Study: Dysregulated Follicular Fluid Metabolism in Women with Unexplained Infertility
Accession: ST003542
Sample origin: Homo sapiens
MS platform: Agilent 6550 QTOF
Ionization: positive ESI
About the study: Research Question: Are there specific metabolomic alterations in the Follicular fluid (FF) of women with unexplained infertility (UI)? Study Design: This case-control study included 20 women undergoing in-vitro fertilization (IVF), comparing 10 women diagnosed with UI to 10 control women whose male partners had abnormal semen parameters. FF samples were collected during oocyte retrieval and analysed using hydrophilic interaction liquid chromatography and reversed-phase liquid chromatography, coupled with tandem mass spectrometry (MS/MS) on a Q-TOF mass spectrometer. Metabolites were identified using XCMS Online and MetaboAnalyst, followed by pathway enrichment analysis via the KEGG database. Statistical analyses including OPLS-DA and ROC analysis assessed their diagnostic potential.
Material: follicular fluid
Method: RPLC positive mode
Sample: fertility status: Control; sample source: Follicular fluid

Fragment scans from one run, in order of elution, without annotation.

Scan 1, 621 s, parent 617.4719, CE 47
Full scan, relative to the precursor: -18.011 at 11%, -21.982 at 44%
# 50-100%
112.085; 185.131; 337.236; 339.250; 347.691; 617.469
# 15-50%
143.065; 149.129; 151.043; 151.144; 160.122; 184.052; 295.200; 313.207; 321.234; 335.234; 339.809; 360.214; 436.357; 599.446; 615.454; 615.506
# 4-15%
123.083; 214.170; 271.205; 277.106; 413.317; 431.214; 531.260; 615.410

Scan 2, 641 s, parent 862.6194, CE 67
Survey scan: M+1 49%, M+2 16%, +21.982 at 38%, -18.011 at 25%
# 50-100%
184.072
# 15-50%
109.104; 126.052; 136.994; 165.088; 199.103; 208.000; 232.857; 262.251; 264.270; 384.265
# 4-15%
121.085; 124.974; 124.995; 135.106; 184.101; 184.866; 227.200; 233.064; 234.081; 255.106; 404.248; 563.259
# 0-4%
262.275

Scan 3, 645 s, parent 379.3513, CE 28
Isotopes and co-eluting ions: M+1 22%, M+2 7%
# 50-100%
379.352
# 15-50%
267.226; 323.287
# 4-15%
184.071; 211.163; 268.229; 294.184; 324.289
# 0-4%
109.104; 113.083; 122.990; 123.113; 126.074; 133.087; 138.097; 143.087; 181.087; 203.083; 207.209; 210.111; 219.131; 227.174; 250.200; 265.209; 293.145; 293.200; 294.148; 294.207; 295.173; 302.175; 304.189; 308.031; 321.205; 322.277; 323.241; 340.356

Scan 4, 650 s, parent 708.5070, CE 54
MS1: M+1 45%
# 50-100%
184.072
# 15-50%
124.999; 185.075
# 4-15%
104.106; 186.077; 383.138; 439.200; 495.263

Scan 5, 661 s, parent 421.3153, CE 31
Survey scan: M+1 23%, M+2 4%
# 50-100%
376.257
# 15-50%
109.099; 209.125; 293.184; 302.182; 377.259
# 4-15%
103.050; 105.071; 124.998; 125.131; 146.968; 151.031; 151.096; 163.016; 191.111; 210.107; 218.122; 222.016; 279.212; 292.192; 294.191; 303.184; 309.147; 320.198; 335.164; 358.246
# 0-4%
148.101; 184.071; 229.104; 364.272

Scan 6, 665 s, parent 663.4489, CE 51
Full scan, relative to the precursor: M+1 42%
# 50-100%
327.074; 383.136; 439.199
# 15-50%
145.065; 218.029; 307.105; 495.265; 551.324
# 4-15%
124.128; 159.124; 166.060; 184.076; 474.503

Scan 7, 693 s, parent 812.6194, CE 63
# 50-100%
184.073
# 15-50%
124.999
# 0-4%
185.076

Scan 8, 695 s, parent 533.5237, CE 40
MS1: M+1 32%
# 50-100%
533.524
# 15-50%
477.459
# 4-15%
253.210; 365.333; 421.394; 478.461
# 0-4%
104.998; 108.088; 138.100; 139.107; 175.129; 197.152; 197.171; 247.202; 266.284; 295.314; 309.273; 351.339; 422.405; 504.545; 531.525

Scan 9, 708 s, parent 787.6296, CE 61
# 50-100%
184.072
# 15-50%
124.999
# 0-4%
184.123

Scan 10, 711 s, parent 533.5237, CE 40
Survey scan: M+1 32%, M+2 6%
# 50-100%
533.523
# 15-50%
477.460
# 4-15%
121.097; 253.211; 309.274; 365.336; 421.399
# 0-4%
105.003; 130.159; 133.097; 157.101; 166.105; 169.098; 187.150; 199.153; 225.199; 235.169; 236.237; 251.194; 267.251; 293.240; 310.311; 349.312; 421.753; 463.322; 478.466; 504.541

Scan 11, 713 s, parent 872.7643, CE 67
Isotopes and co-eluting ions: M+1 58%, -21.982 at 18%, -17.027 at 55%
# 50-100%
184.072
# 15-50%
107.083; 127.000; 145.099; 264.265
# 4-15%
111.117; 119.082; 123.114; 127.110; 135.121; 159.115; 185.074; 187.079; 203.086; 236.256; 265.273; 308.327; 573.542

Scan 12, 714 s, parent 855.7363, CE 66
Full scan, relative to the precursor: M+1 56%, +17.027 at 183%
# 50-100%
184.072
# 15-50%
124.999
# 4-15%
104.106; 185.074
# 0-4%
166.061; 186.076

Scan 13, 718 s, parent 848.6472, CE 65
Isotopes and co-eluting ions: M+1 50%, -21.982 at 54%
# 50-100%
184.071
# 15-50%
124.997
# 4-15%
104.103; 109.100; 123.118; 145.100; 162.134; 223.140; 266.250
# 0-4%
121.100; 503.521; 660.474

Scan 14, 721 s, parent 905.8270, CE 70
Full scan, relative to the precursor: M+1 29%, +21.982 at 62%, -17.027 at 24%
# 50-100%
184.072
# 15-50%
124.999
# 4-15%
104.105; 109.101; 135.118; 185.074
# 0-4%
166.059

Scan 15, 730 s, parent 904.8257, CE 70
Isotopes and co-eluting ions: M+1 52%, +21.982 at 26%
# 50-100%
184.072
# 15-50%
124.999
# 4-15%
123.115
# 0-4%
104.106; 185.073; 262.247

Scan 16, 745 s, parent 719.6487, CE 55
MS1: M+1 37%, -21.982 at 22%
# 50-100%
121.101; 176.105; 184.071; 282.271
# 15-50%
107.086; 123.114; 124.999; 215.180; 243.217; 348.362; 353.023

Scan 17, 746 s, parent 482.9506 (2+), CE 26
# 50-100%
140.142; 482.950; 825.755
# 15-50%
133.084; 480.509; 783.713; 826.758
# 4-15%
102.087; 104.106; 111.077; 125.094; 131.115; 141.162; 164.140; 177.056; 226.214; 228.235; 242.066; 256.258; 314.794; 359.799; 392.363; 405.345; 405.784; 413.381; 413.404; 426.389; 426.893; 433.397; 481.255; 481.320; 481.435; 784.713; 827.434; 827.765
# 0-4%
358.095

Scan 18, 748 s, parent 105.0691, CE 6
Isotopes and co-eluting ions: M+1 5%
# 50-100%
105.069
# 0-4%
103.055

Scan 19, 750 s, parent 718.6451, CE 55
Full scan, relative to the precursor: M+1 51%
# 50-100%
147.116; 184.072; 282.280
# 15-50%
201.167; 203.178; 215.177; 240.092; 259.243; 374.206; 716.569

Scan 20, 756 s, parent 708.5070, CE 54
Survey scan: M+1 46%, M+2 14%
# 50-100%
383.136; 439.199; 495.261
# 15-50%
184.071; 307.106; 327.076; 370.344
# 4-15%
107.086; 109.100; 121.098; 124.997; 126.134; 143.084; 149.129; 175.148; 190.154; 194.190; 195.100; 209.118; 240.265; 251.047; 256.260; 266.279; 296.332; 349.107; 363.173; 415.162; 456.183; 467.563; 494.582; 510.554; 511.555; 538.542; 551.321
# 0-4%
555.410; 647.258

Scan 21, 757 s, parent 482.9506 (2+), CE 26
# 50-100%
140.141; 480.511; 825.760
# 15-50%
480.549; 481.256; 482.957; 783.712; 826.758
# 4-15%
100.074; 134.086; 137.046; 141.146; 184.073; 195.170; 196.140; 206.078; 226.209; 228.229; 254.247; 282.277; 284.279; 331.077; 363.182; 392.858; 400.276; 413.381; 434.395; 446.904; 481.014; 481.114; 727.644; 728.651; 770.687; 784.718; 827.771; 862.814

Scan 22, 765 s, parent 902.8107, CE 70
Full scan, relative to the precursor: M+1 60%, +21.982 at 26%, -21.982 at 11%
# 50-100%
184.072
# 15-50%
107.084; 115.110; 124.998; 189.161
# 4-15%
105.068; 114.091; 123.115; 124.983; 133.099; 146.979; 148.118; 314.003; 543.304
# 0-4%
109.098; 556.344

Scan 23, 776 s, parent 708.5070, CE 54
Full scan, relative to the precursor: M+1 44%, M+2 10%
# 50-100%
383.139; 439.201; 495.262
# 15-50%
132.089; 184.071; 327.077; 551.323
# 4-15%
106.069; 147.113; 197.118; 251.045; 274.138; 307.110; 348.168; 373.076; 375.232; 383.678; 439.724; 440.206; 449.134; 540.239; 551.469
# 0-4%
135.080; 227.207; 495.737; 553.589

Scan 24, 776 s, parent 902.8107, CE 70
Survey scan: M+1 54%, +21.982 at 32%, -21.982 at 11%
# 50-100%
184.072
# 15-50%
124.999; 162.944
# 4-15%
102.090; 104.107; 109.100; 110.103; 118.922; 146.985; 153.127; 166.060; 185.074; 218.956; 233.996; 262.247; 266.005; 277.000; 478.314; 505.430; 512.334; 554.321; 585.619; 640.601
# 0-4%
118.071

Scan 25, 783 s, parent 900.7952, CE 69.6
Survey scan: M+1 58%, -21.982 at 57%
# 50-100%
123.114; 124.998; 184.072
# 15-50%
109.097; 111.081; 118.073; 119.086; 121.104; 139.068; 146.980; 163.013; 165.164; 203.139; 208.177; 236.004; 240.881; 242.012; 267.101; 419.193; 655.624
# 4-15%
113.094; 113.115; 127.110; 131.079; 135.116; 161.129; 162.951; 203.178; 220.903; 227.197; 256.059; 376.393; 462.325; 470.216; 543.313; 677.636

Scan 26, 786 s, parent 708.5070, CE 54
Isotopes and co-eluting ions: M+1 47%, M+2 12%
# 50-100%
439.201; 495.263
# 15-50%
383.137; 551.322
# 4-15%
139.072; 140.105; 147.112; 184.075; 185.074; 209.114; 251.041; 307.099; 313.276; 327.079; 417.150
# 0-4%
261.143; 274.178; 294.315; 439.732; 513.234; 515.384

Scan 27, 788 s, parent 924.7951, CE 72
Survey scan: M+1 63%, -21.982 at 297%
# 50-100%
184.071
# 15-50%
104.104; 146.980; 162.952; 166.936; 186.080; 209.118; 222.018; 222.896; 237.112; 247.110; 255.068; 257.990; 267.285; 281.948; 319.235; 355.976; 368.389; 393.385; 398.868; 440.250; 462.333
# 4-15%
119.086; 181.121; 208.001; 222.080; 229.951; 242.017; 258.997; 420.185; 554.335; 556.337; 601.613; 792.516; 895.589; 914.626

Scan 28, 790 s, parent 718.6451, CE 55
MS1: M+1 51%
# 50-100%
142.119; 517.777
# 15-50%
147.116; 184.072; 209.059; 233.153; 234.161; 289.117; 304.242; 311.292; 393.105; 496.264
# 4-15%
275.110

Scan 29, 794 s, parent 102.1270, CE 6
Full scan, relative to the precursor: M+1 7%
# 50-100%
102.127
# 0-4%
102.443; 102.453

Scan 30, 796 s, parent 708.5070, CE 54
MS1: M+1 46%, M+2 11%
# 50-100%
439.200; 495.260
# 15-50%
383.139
# 4-15%
119.086; 165.088; 166.060; 171.138; 184.071; 209.116; 229.989; 294.249; 391.150; 551.321; 562.581; 653.585
# 0-4%
221.006; 283.266; 555.582

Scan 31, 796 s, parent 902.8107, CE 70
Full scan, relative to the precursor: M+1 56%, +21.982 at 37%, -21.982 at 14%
# 50-100%
184.071
# 15-50%
146.980
# 4-15%
107.082; 123.117; 133.104; 135.121; 263.993; 264.270; 265.012; 265.250; 333.762; 347.810; 374.369; 377.401; 502.318; 529.064; 764.541

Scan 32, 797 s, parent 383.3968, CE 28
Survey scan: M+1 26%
# 50-100%
138.912; 178.164; 199.163; 211.144; 225.163; 301.232; 355.260
# 15-50%
109.102; 113.057; 116.107; 127.110; 175.111; 178.128; 194.098; 200.234; 214.215; 267.097; 296.326; 298.325
# 4-15%
229.157

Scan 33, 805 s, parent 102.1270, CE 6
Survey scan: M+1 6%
# 50-100%
102.127

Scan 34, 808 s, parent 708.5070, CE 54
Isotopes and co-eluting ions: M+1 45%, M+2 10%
# 50-100%
439.200; 495.262
# 15-50%
383.136
# 4-15%
143.067; 148.037; 185.074; 327.073; 440.192; 591.305
# 0-4%
276.195; 307.111; 361.147; 450.658

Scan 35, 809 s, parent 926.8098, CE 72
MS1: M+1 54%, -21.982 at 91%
# 50-100%
184.071
# 15-50%
104.106; 105.068; 106.990; 108.090; 111.114; 124.995; 139.110; 146.980; 173.057; 191.106; 191.983; 244.129; 322.006
# 4-15%
235.004; 285.285; 366.713; 496.259; 626.590; 641.990; 685.444; 745.508; 779.588; 891.529

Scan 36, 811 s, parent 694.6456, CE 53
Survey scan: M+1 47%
# 50-100%
107.083; 370.713; 439.198

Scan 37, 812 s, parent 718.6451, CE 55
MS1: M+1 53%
# 50-100%
127.098; 163.149; 280.255; 322.243; 322.265; 541.253; 645.316
# 15-50%
363.188; 391.260; 495.327; 504.309; 551.061

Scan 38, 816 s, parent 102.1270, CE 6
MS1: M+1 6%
# 50-100%
102.127

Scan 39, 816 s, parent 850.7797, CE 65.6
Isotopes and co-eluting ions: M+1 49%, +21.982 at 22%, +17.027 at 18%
# 50-100%
162.947; 184.073
# 15-50%
104.104; 109.103; 125.001; 127.098; 131.977; 170.118; 174.135; 185.076; 189.081; 189.159; 229.004; 238.223; 244.138; 246.016; 248.805; 253.157; 265.268; 278.281; 284.292; 288.098; 301.818; 391.081; 595.334
# 4-15%
243.021; 288.737; 310.305; 620.640; 719.541; 759.293

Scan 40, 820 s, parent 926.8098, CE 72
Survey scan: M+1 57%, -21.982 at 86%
# 50-100%
184.071; 198.858; 250.252; 273.968; 281.004
# 15-50%
110.062; 121.097; 147.985; 185.012; 199.146; 280.004; 351.169; 446.270; 529.312; 614.332; 615.410; 640.588; 780.552
# 4-15%
148.059; 892.289
